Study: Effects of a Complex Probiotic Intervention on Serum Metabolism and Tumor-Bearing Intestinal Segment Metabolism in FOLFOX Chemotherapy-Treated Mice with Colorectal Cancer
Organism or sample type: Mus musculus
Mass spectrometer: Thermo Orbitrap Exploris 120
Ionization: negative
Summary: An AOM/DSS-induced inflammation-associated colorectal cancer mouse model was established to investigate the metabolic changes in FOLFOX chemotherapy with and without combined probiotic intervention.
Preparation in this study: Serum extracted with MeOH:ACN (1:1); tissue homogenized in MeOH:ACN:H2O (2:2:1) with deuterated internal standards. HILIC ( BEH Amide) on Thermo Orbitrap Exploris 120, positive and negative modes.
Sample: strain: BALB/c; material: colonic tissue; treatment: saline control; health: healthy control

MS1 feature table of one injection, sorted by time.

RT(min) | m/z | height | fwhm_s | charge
3.54 | 665.084 | 2.1e5 | 2 | -
3.54 | 429.025 | 2.0e5 | 9 | -
3.54 | 519.015 | 1.9e5 | 3 | -
3.54 | 146.059 | 1.9e5 | 3 | -
3.54 | 202.082 | 1.8e5 | 3 | -
3.54 | 583.082 | 1.8e5 | 2 | -
3.54 | 229.043 | 1.7e5 | 3 | -
3.54 | 337.087 | 1.7e5 | 3 | -
3.54 | 571.129 | 1.7e5 | 3 | -
3.54 | 723.126 | 1.6e5 | 2 | -
3.54 | 663.104 | 1.6e5 | 3 | -
3.54 | 437.013 | 1.5e5 | 4 | -
3.54 | 489.046 | 1.5e5 | 6 | -
3.54 | 265.020 | 1.4e5 | 7 | -
3.56 | 299.096 | 1.0e6 | 3 | -
3.56 | 102.056 | 8.1e5 | 4 | -
3.56 | 142.998 | 2.3e5 | 5 | -
3.56 | 463.102 | 2.2e5 | 3 | -
3.56 | 518.094 | 2.2e5 | 3 | -
3.56 | 436.091 | 2.1e5 | 3 | -
3.56 | 268.040 | 1.8e5 | 5 | -
3.56 | 346.053 | 1.7e5 | 5 | -
3.56 | 381.099 | 1.7e5 | 3 | -
3.56 | 208.019 | 1.5e5 | 4 | -
3.56 | 540.076 | 1.4e5 | 3 | -
3.58 | 216.023 | 1.6e6 | 5 | -
3.58 | 231.059 | 1.4e6 | 4 | 1
3.58 | 186.038 | 1.1e6 | 6 | 1
3.58 | 258.070 | 8.0e5 | 4 | 1
3.58 | 213.048 | 6.4e5 | 7 | -
3.58 | 245.113 | 3.6e5 | 3 | -
3.58 | 377.054 | 3.4e5 | 7 | -
3.58 | 432.046 | 3.3e5 | 7 | 1
3.58 | 459.057 | 3.1e5 | 6 | -
3.58 | 144.027 | 2.7e5 | 5 | -
3.58 | 350.043 | 2.7e5 | 7 | -
3.58 | 235.030 | 2.5e5 | 7 | -
3.58 | 514.049 | 2.3e5 | 6 | -
3.58 | 372.025 | 2.3e5 | 7 | -
3.58 | 317.034 | 2.2e5 | 6 | -
3.58 | 295.051 | 2.1e5 | 7 | -
3.58 | 285.081 | 2.0e5 | 4 | -
3.58 | 153.027 | 1.9e5 | 5 | -
3.58 | 259.104 | 1.8e5 | 3 | -
3.58 | 278.051 | 1.8e5 | 5 | -
3.58 | 481.039 | 1.8e5 | 6 | -
3.58 | 108.093 | 1.8e5 | 3 | -
3.58 | 296.061 | 1.7e5 | 5 | -
3.58 | 290.022 | 1.7e5 | 7 | -
3.58 | 454.028 | 1.7e5 | 7 | -
3.58 | 545.105 | 1.7e5 | 3 | -
3.58 | 245.075 | 1.6e5 | 6 | -
3.59 | 399.036 | 2.3e5 | 6 | -
3.59 | 211.083 | 2.0e5 | 4 | -
3.60 | 218.066 | 9.4e5 | 3 | -
3.60 | 197.033 | 8.4e5 | 3 | -
3.60 | 445.130 | 2.1e5 | 10 | -
3.61 | 262.954 | 3.1e5 | 14 | -
3.61 | 145.050 | 3.0e5 | 3 | -
3.61 | 188.067 | 2.2e5 | 3 | -
3.61 | 243.061 | 2.2e5 | 3 | -
3.63 | 254.014 | 8.6e5 | 11 | 1
3.63 | 236.004 | 3.1e5 | 13 | -
3.63 | 120.038 | 3.0e5 | 3 | -
3.63 | 231.098 | 1.9e5 | 3 | -
3.64 | 131.034 | 1.1e6 | 3 | -
3.64 | 495.168 | 1.1e6 | 3 | 1
3.64 | 77.054 | 7.3e5 | 3 | -
3.64 | 221.003 | 3.0e5 | 3 | -
3.64 | 102.027 | 1.9e5 | 3 | -
3.64 | 365.030 | 1.8e5 | 5 | -
3.64 | 368.009 | 1.5e5 | 3 | -
3.64 | 299.005 | 1.4e5 | 7 | -
3.65 | 73.029 | 1.9e6 | 3 | -
3.65 | 188.056 | 1.9e6 | 3 | -
3.65 | 324.049 | 5.4e5 | 3 | -
3.65 | 283.028 | 3.4e5 | 3 | -
3.65 | 383.112 | 2.1e5 | 4 | -
3.65 | 264.024 | 2.1e5 | 3 | -
3.65 | 404.102 | 2.1e5 | 3 | -
3.65 | 321.079 | 1.4e5 | 3 | -
3.67 | 480.121 | 1.8e6 | 3 | -
3.67 | 367.103 | 1.4e6 | 3 | -
3.67 | 215.032 | 1.3e6 | 3 | -
3.67 | 200.032 | 1.1e6 | 3 | -
3.67 | 359.118 | 9.1e5 | 3 | -
3.67 | 99.008 | 6.5e5 | 5 | -
3.67 | 217.029 | 5.4e5 | 3 | -
3.67 | 362.084 | 5.2e5 | 3 | -
3.67 | 113.035 | 5.0e5 | 4 | -
3.67 | 420.100 | 4.5e5 | 4 | -
3.67 | 76.039 | 4.4e5 | 4 | -
3.67 | 299.016 | 4.2e5 | 3 | -
3.67 | 399.003 | 4.2e5 | 3 | -
3.67 | 562.123 | 4.0e5 | 2 | -
3.67 | 225.060 | 3.5e5 | 3 | -
3.67 | 317.000 | 2.8e5 | 4 | -
3.67 | 504.081 | 2.7e5 | 3 | -
3.67 | 120.029 | 2.6e5 | 4 | -
3.67 | 502.102 | 2.3e5 | 3 | -
3.67 | 159.029 | 1.9e5 | 3 | -
3.67 | 330.058 | 1.8e5 | 4 | -
3.67 | 148.061 | 1.8e5 | 3 | -
3.67 | 124.007 | 1.7e5 | 4 | -
3.67 | 356.993 | 1.4e5 | 3 | -
3.68 | 753.280 | 1.2e6 | 3 | 1
3.68 | 267.071 | 1.1e6 | 3 | 1
3.68 | 298.113 | 1.0e6 | 4 | -
3.68 | 195.050 | 7.3e5 | 5 | -
3.68 | 402.163 | 5.2e5 | 3 | 1
3.68 | 737.222 | 3.7e5 | 3 | -
3.68 | 739.201 | 3.6e5 | 3 | 1
3.68 | 338.097 | 3.5e5 | 3 | -
3.68 | 835.282 | 3.2e5 | 2 | -
3.68 | 677.201 | 3.0e5 | 3 | -
3.68 | 218.139 | 2.7e5 | 3 | -
3.68 | 679.180 | 2.3e5 | 3 | 1
3.68 | 177.040 | 1.7e5 | 4 | -
3.68 | 432.172 | 1.6e5 | 4 | -
3.69 | 171.006 | 1.4e6 | 5 | 1
3.69 | 657.198 | 8.6e5 | 3 | 1
3.69 | 912.321 | 7.1e5 | 3 | -
3.69 | 914.299 | 6.9e5 | 3 | -
3.69 | 414.092 | 5.0e5 | 4 | 1
3.69 | 256.094 | 4.9e5 | 3 | -
3.69 | 576.192 | 4.4e5 | 3 | -
3.69 | 475.240 | 3.8e5 | 3 | -
3.69 | 361.136 | 3.5e5 | 3 | -
3.69 | 197.021 | 3.4e5 | 3 | -
3.69 | 852.301 | 3.4e5 | 3 | -
3.69 | 388.147 | 2.9e5 | 3 | -
3.69 | 257.042 | 2.2e5 | 3 | -
3.69 | 659.264 | 2.0e5 | 3 | -
3.69 | 671.194 | 1.9e5 | 3 | -
3.69 | 104.007 | 1.6e5 | 13 | -
3.70 | 253.008 | 1.7e6 | 5 | -
3.70 | 211.996 | 1.5e6 | 3 | -
3.70 | 319.090 | 1.5e6 | 4 | -
3.70 | 595.199 | 1.0e6 | 3 | 1
3.70 | 318.094 | 7.2e5 | 3 | -
3.70 | 513.196 | 6.4e5 | 3 | -
3.70 | 575.196 | 5.5e5 | 3 | -
3.70 | 187.108 | 4.9e5 | 3 | -
3.70 | 154.062 | 4.9e5 | 7 | -
3.70 | 559.201 | 4.3e5 | 3 | -
3.70 | 253.049 | 4.3e5 | 5 | -
3.70 | 155.020 | 4.1e5 | 3 | -
3.70 | 400.097 | 3.6e5 | 3 | -
3.70 | 597.178 | 3.3e5 | 3 | -
3.70 | 247.129 | 2.6e5 | 3 | -
3.70 | 279.024 | 2.4e5 | 4 | -
3.70 | 192.987 | 1.7e5 | 3 | -
3.70 | 492.100 | 1.5e5 | 3 | -
3.70 | 611.172 | 1.4e5 | 3 | -
3.71 | 302.100 | 1.6e6 | 3 | 1
3.71 | 228.063 | 6.0e5 | 3 | -
3.71 | 210.053 | 5.8e5 | 3 | -
3.71 | 431.189 | 4.8e5 | 3 | -
3.71 | 131.082 | 4.2e5 | 3 | -
3.71 | 180.054 | 3.8e5 | 3 | -
3.71 | 114.019 | 3.4e5 | 5 | -
3.71 | 541.191 | 1.6e5 | 3 | -
3.71 | 284.089 | 1.6e5 | 3 | -
3.71 | 354.071 | 1.5e5 | 3 | -
3.72 | 147.029 | 1.5e6 | 5 | 1
3.72 | 425.128 | 1.4e6 | 2 | -
3.72 | 101.024 | 1.4e6 | 11 | -
3.72 | 123.902 | 4.7e5 | 81 | -
3.72 | 130.050 | 4.6e5 | 3 | -
3.72 | 431.142 | 4.1e5 | 3 | -
3.72 | 324.092 | 2.8e5 | 6 | -
3.72 | 125.899 | 2.0e5 | 75 | -
3.72 | 156.029 | 1.9e5 | 3 | -
3.72 | 85.029 | 1.5e5 | 5 | -
3.72 | 156.004 | 1.5e5 | 38 | -
3.72 | 259.018 | 1.5e5 | 7 | -
3.73 | 296.050 | 1.3e6 | 5 | -
3.73 | 640.184 | 1.3e6 | 3 | 1
3.73 | 409.160 | 1.0e6 | 3 | -
3.73 | 708.186 | 8.9e5 | 3 | -
3.73 | 686.204 | 7.4e5 | 3 | -
3.73 | 217.045 | 6.1e5 | 3 | -
3.73 | 572.181 | 5.7e5 | 3 | -
3.73 | 231.061 | 5.1e5 | 3 | -
3.73 | 457.133 | 4.4e5 | 3 | -
3.73 | 646.198 | 3.7e5 | 3 | -
3.73 | 594.164 | 2.5e5 | 3 | -
3.73 | 831.202 | 2.1e5 | 5 | -
3.73 | 239.033 | 1.9e5 | 3 | -
3.74 | 620.119 | 1.9e6 | 3 | 1
3.74 | 151.056 | 1.6e6 | 3 | -
3.74 | 688.121 | 1.5e6 | 2 | -
3.74 | 361.100 | 1.5e6 | 3 | -
3.74 | 134.048 | 1.2e6 | 3 | -
3.74 | 467.058 | 8.9e5 | 3 | 1
3.74 | 135.980 | 8.0e5 | 3 | -
3.74 | 626.133 | 6.5e5 | 3 | -
3.74 | 636.092 | 5.5e5 | 3 | -
3.74 | 147.042 | 4.9e5 | 3 | -
3.74 | 293.098 | 4.8e5 | 3 | -
